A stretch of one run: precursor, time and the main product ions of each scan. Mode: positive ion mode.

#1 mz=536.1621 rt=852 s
ions <- data.frame(mz = c(100.111, 104.106, 147.065, 149.044, 167.054, 184.072, 221.083, 223.062, 225.041, 239.093, 281.049, 283.029, 297.081, 299.060, 326.964, 341.016, 344.974, 355.067, 359.026, 415.034, 503.104, 518.321),
  ab = c(1, 11, 6, 58, 12, 32, 13, 9, 5, 6, 77, 2, 1, 100, 6, 11, 28, 2, 15, 41, 1, 2))

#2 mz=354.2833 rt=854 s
ions <- data.frame(mz = c(103.041, 175.100, 175.905, 267.226, 294.273, 309.148, 318.316, 336.225, 337.256),
  ab = c(100, 66, 2, 2, 1, 4, 1, 10, 37))

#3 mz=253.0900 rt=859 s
ions <- data.frame(mz = c(99.012, 111.131, 123.134, 125.159, 139.015, 151.040, 153.056, 161.065, 163.087, 165.156, 175.136, 177.097, 183.077, 192.987, 195.049, 197.104, 207.158, 211.023, 217.161, 218.124, 225.206, 235.129),
  ab = c(4, 5, 5, 4, 3, 6, 4, 3, 3, 6, 3, 3, 3, 10, 40, 10, 16, 55, 22, 3, 8, 100))

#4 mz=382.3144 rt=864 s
ions <- data.frame(mz = c(103.056, 154.146, 172.069, 175.082, 194.096, 266.326, 272.163, 298.214, 317.112, 318.765, 322.050, 323.059, 324.191, 327.139, 337.188, 341.016, 346.294, 347.293, 350.401, 364.347, 365.441, 373.787),
  ab = c(100, 2, 2, 47, 4, 2, 3, 2, 2, 3, 8, 3, 7, 4, 40, 4, 8, 10, 3, 42, 14, 2))

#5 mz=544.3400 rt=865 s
ions <- data.frame(mz = c(104.106, 184.072, 258.109, 526.326, 544.337),
  ab = c(50, 100, 2, 11, 33))

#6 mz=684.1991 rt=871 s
ions <- data.frame(mz = c(100.112, 147.065, 149.044, 167.055, 184.073, 209.011, 221.083, 223.062, 225.041, 239.094, 266.998, 281.049, 285.008, 299.059, 324.986, 341.016, 342.994, 355.068, 359.026, 400.983, 418.991, 429.081),
  ab = c(3, 4, 50, 11, 11, 5, 34, 6, 45, 20, 7, 16, 35, 15, 9, 71, 4, 38, 100, 13, 6, 5))

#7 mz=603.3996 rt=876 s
ions <- data.frame(mz = c(263.253, 265.296, 494.733, 503.489, 504.551, 515.268, 518.459, 526.388, 526.993, 527.670, 529.663, 532.197, 532.839, 543.216, 544.438, 545.393, 546.295, 558.618, 567.754, 585.519, 586.306, 594.778),
  ab = c(2, 3, 1, 27, 3, 2, 1, 3, 3, 1, 2, 25, 2, 2, 2, 100, 1, 2, 2, 5, 2, 1))

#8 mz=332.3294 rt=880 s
ions <- data.frame(mz = c(91.062, 119.062, 127.089, 169.154, 177.049, 185.170, 212.190, 213.226, 214.179, 227.082, 240.269, 253.001, 254.018, 256.039, 269.212, 272.062, 287.045, 287.832, 290.213, 314.161, 315.089),
  ab = c(4, 82, 1, 2, 1, 2, 100, 3, 20, 1, 4, 2, 3, 2, 4, 2, 25, 2, 11, 7, 13))

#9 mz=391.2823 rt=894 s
ions <- data.frame(mz = c(113.060, 148.959, 166.988, 259.749, 261.091, 279.105, 279.985, 331.225, 333.271, 346.201, 355.386, 373.368, 374.413),
  ab = c(39, 94, 18, 1, 22, 100, 2, 1, 1, 1, 2, 9, 3))

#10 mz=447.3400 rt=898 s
ions <- data.frame(mz = c(95.025, 144.946, 147.116, 149.022, 149.044, 149.086, 165.030, 191.067, 191.789, 206.103, 241.061, 258.892, 259.011, 297.124, 322.286, 335.044, 335.085, 353.185, 361.023, 391.140, 403.673, 406.733),
  ab = c(3, 2, 4, 10, 2, 2, 26, 1, 2, 2, 7, 2, 7, 15, 2, 2, 2, 100, 3, 48, 2, 2))

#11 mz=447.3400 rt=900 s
ions <- data.frame(mz = c(141.100, 148.878, 183.005, 259.074, 265.232, 287.726, 289.047, 307.123, 335.230, 337.280, 353.291, 354.275, 384.269, 389.311, 390.183, 391.134, 392.107, 402.259, 429.459, 430.426, 431.099, 432.112),
  ab = c(82, 5, 3, 4, 4, 10, 100, 34, 8, 6, 39, 3, 6, 5, 3, 67, 11, 6, 22, 13, 90, 4))

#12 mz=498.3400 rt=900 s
ions <- data.frame(mz = c(104.106, 105.110, 124.999, 184.072, 185.076, 186.077, 480.333, 498.343),
  ab = c(6, 1, 2, 100, 38, 31, 4, 3))

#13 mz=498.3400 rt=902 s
ions <- data.frame(mz = c(184.015, 185.001, 186.000, 399.418, 435.364, 443.110, 453.273, 478.375, 479.381, 480.360, 481.381),
  ab = c(78, 37, 25, 1, 2, 5, 2, 5, 1, 100, 5))

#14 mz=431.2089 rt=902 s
ions <- data.frame(mz = c(95.025, 98.984, 140.986, 149.036, 161.072, 161.095, 179.082, 207.056, 208.952, 210.949, 225.043, 225.066, 281.129, 311.294, 337.191, 343.013, 361.025, 431.209),
  ab = c(7, 15, 3, 1, 7, 2, 1, 1, 3, 2, 25, 10, 2, 1, 5, 1, 1, 100))

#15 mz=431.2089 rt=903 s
ions <- data.frame(mz = c(141.008, 161.135, 208.958, 210.855, 224.983, 225.953, 237.070, 281.079, 311.169, 318.892, 320.901, 337.206, 341.031, 342.057, 342.985, 371.117, 375.145, 386.344, 412.730, 413.352, 414.257, 431.210),
  ab = c(7, 10, 9, 5, 100, 4, 7, 7, 7, 30, 69, 24, 4, 5, 16, 4, 17, 5, 5, 20, 4, 56))

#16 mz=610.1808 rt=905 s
ions <- data.frame(mz = c(147.065, 149.044, 167.055, 184.072, 203.006, 221.083, 225.042, 239.093, 266.998, 268.976, 281.050, 285.008, 299.060, 339.035, 344.974, 355.068, 359.027, 400.982, 415.034, 418.992, 425.320, 489.054),
  ab = c(2, 18, 3, 17, 1, 31, 2, 15, 6, 1, 18, 39, 21, 1, 6, 100, 1, 13, 9, 7, 1, 1))

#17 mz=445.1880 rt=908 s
ions <- data.frame(mz = c(159.060, 215.056, 223.031, 241.102, 271.238, 279.086, 325.144, 333.085, 335.146, 341.008, 353.253, 371.262, 382.445, 385.052, 387.384, 389.153, 390.066, 427.277, 428.447, 429.102, 430.115, 436.869),
  ab = c(1, 5, 2, 12, 15, 6, 1, 6, 33, 4, 3, 1, 2, 2, 2, 44, 1, 4, 5, 100, 1, 2))

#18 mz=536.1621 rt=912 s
ions <- data.frame(mz = c(100.112, 104.106, 147.065, 149.044, 167.054, 184.072, 221.083, 223.062, 225.041, 239.093, 281.049, 283.029, 297.081, 299.060, 326.964, 341.015, 344.974, 355.066, 359.026, 415.034, 417.857, 503.105),
  ab = c(1, 1, 5, 58, 11, 5, 12, 11, 4, 6, 78, 2, 1, 100, 7, 10, 27, 2, 14, 39, 1, 1))

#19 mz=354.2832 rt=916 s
ions <- data.frame(mz = c(103.057, 118.989, 175.057, 266.965, 294.163, 295.090, 296.291, 308.238, 309.243, 336.310, 337.297, 338.058),
  ab = c(100, 1, 70, 2, 1, 1, 1, 3, 5, 10, 36, 1))

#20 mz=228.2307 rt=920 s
ions <- data.frame(mz = c(116.155, 121.121, 125.075, 126.026, 130.143, 134.133, 135.101, 137.015, 140.033, 155.201, 169.216, 170.137, 174.175, 182.144, 183.223, 187.008, 192.164, 193.152, 196.219, 200.158, 210.169, 211.169),
  ab = c(7, 3, 4, 5, 3, 4, 3, 2, 2, 5, 7, 10, 2, 15, 6, 5, 17, 26, 5, 12, 100, 42))

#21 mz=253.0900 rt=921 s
ions <- data.frame(mz = c(109.128, 123.075, 125.094, 135.081, 137.107, 151.065, 155.120, 167.156, 169.096, 177.129, 179.205, 183.136, 193.113, 194.983, 207.212, 209.010, 211.000, 211.833, 217.234, 225.234, 235.171, 236.141),
  ab = c(3, 4, 5, 3, 3, 3, 3, 3, 5, 3, 4, 3, 16, 47, 22, 3, 57, 4, 29, 5, 100, 7))

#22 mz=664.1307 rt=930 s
ions <- data.frame(mz = c(184.055, 333.308, 341.224, 479.465, 518.412, 523.317, 532.327, 560.531, 565.601, 566.583, 579.712, 604.708, 607.270, 608.442, 618.226, 619.302, 620.480, 621.492, 629.784, 645.798, 646.588, 647.580),
  ab = c(16, 5, 5, 15, 19, 9, 5, 7, 11, 21, 6, 7, 46, 100, 16, 13, 8, 55, 8, 30, 34, 58))

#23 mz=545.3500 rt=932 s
ions <- data.frame(mz = c(104.106, 105.043, 105.110, 111.149, 128.055, 133.085, 176.850, 184.072, 185.076, 360.042, 386.443, 396.308, 423.317, 446.177, 480.130, 527.325),
  ab = c(43, 2, 8, 3, 2, 3, 2, 100, 26, 3, 3, 3, 3, 3, 2, 13))

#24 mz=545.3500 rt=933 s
ions <- data.frame(mz = c(183.999, 184.990, 195.061, 446.432, 447.392, 464.388, 468.467, 469.338, 471.015, 473.702, 481.466, 482.413, 485.450, 486.425, 487.373, 499.838, 500.511, 501.281, 510.223, 527.342, 528.338, 529.095),
  ab = c(35, 5, 4, 3, 2, 3, 6, 3, 2, 40, 2, 3, 5, 10, 6, 21, 10, 4, 3, 100, 96, 4))

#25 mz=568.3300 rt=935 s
ions <- data.frame(mz = c(184.005, 207.922, 364.235, 397.200, 427.288, 453.082, 459.377, 463.369, 481.277, 492.505, 505.368, 507.343, 508.376, 509.267, 510.079, 512.317, 523.418, 525.648, 536.346, 550.408, 551.453, 559.950),
  ab = c(13, 3, 1, 1, 3, 1, 3, 5, 6, 2, 12, 3, 3, 100, 5, 3, 7, 1, 1, 42, 5, 3))

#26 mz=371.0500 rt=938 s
ions <- data.frame(mz = c(110.985, 128.971, 146.945, 194.959, 203.066, 237.121, 241.134, 259.124, 268.186, 268.948, 286.961, 295.033, 310.950, 325.201, 326.296, 328.345, 328.985, 330.068, 352.253, 353.147, 354.200, 355.033),
  ab = c(2, 18, 12, 21, 4, 2, 18, 61, 5, 4, 3, 10, 11, 7, 5, 2, 100, 7, 10, 28, 3, 26))

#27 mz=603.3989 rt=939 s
ions <- data.frame(mz = c(184.051, 249.252, 263.218, 265.276, 273.209, 319.266, 341.268, 415.290, 462.355, 490.891, 504.364, 515.496, 518.296, 529.677, 540.247, 541.724, 543.489, 544.426, 545.373, 546.433, 558.430, 585.400),
  ab = c(1, 2, 2, 4, 2, 5, 2, 2, 1, 1, 3, 1, 17, 2, 3, 1, 3, 4, 100, 1, 1, 8))

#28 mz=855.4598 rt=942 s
ions <- data.frame(mz = c(427.372, 614.331, 620.203, 669.629, 670.357, 671.990, 723.937, 725.052, 726.283, 726.914, 727.860, 739.533, 749.358, 768.025, 768.692, 782.230, 792.595, 819.518, 820.444, 837.523, 838.559, 846.601),
  ab = c(2, 10, 2, 9, 65, 4, 2, 5, 100, 2, 2, 2, 2, 2, 6, 4, 2, 3, 2, 9, 3, 2))

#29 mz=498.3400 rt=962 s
ions <- data.frame(mz = c(104.106, 105.110, 106.110, 184.072, 185.003, 185.076, 186.077, 315.277, 480.333, 498.343),
  ab = c(52, 15, 2, 100, 1, 35, 32, 2, 10, 22))

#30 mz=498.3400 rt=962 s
ions <- data.frame(mz = c(104.076, 105.074, 184.033, 185.015, 186.032, 478.403, 479.384, 480.350, 480.999),
  ab = c(8, 3, 28, 12, 7, 5, 50, 100, 4))

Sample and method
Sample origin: Mus musculus
Acquired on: LTQ Orbitrap Velos
Sample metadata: method: lipidomics LC-MS/MS positive mode, LTQ Orbitrap Velos; material: lung; time: 1 days
Dataset: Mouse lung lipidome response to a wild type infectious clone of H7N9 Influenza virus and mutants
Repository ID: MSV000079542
